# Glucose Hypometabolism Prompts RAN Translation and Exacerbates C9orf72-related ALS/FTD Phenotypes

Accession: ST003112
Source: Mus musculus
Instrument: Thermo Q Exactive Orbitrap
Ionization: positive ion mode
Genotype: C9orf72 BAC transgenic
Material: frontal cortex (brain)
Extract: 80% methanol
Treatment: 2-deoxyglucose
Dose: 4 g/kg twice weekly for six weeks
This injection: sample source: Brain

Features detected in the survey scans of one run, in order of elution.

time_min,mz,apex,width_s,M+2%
8.53,175.107,2.5e5,8,-
8.53,369.212,1.8e5,8,-
8.53,200.175,1.7e5,6,-
8.53,112.086,1.3e5,11,-
8.53,166.097,1.1e5,7,-
8.53,207.123,9.9e4,11,-
8.53,156.051,9.4e4,12,-
8.53,229.079,9.1e4,7,-
8.53,174.013,8.5e4,14,-
8.53,156.076,8.1e4,10,-
8.53,516.157,6.9e4,10,-
8.53,124.112,6.6e4,17,-
8.55,144.065,1.8e5,10,-
8.55,274.186,1.8e5,7,-
8.55,321.103,1.3e5,12,-
8.55,124.039,9.2e4,26,-
8.55,155.081,9.0e4,5,-
8.55,161.130,7.3e4,5,-
8.55,361.095,7.1e4,7,-
8.55,224.185,4.8e4,24,-
8.57,184.080,5.2e5,18,-
8.57,184.094,1.6e5,7,-
8.57,182.117,1.3e5,6,-
8.57,147.114,9.3e4,4,-
8.57,191.163,8.2e4,7,-
8.57,200.054,7.8e4,21,-
8.57,143.117,7.4e4,12,-
8.59,194.117,4.8e5,11,-
8.59,212.127,2.6e5,8,-
8.59,759.219,7.1e4,6,-
8.59,323.064,5.6e4,10,-
8.63,243.182,4.7e5,6,-
8.63,245.179,1.7e5,5,-
8.65,166.051,6.2e4,4,-
8.67,124.075,1.8e5,13,-
8.67,206.991,5.6e4,38,-
8.69,140.001,3.5e5,73,-
8.69,182.031,3.2e5,114,-
8.69,171.076,1.6e5,13,-
8.69,144.138,6.8e4,48,-
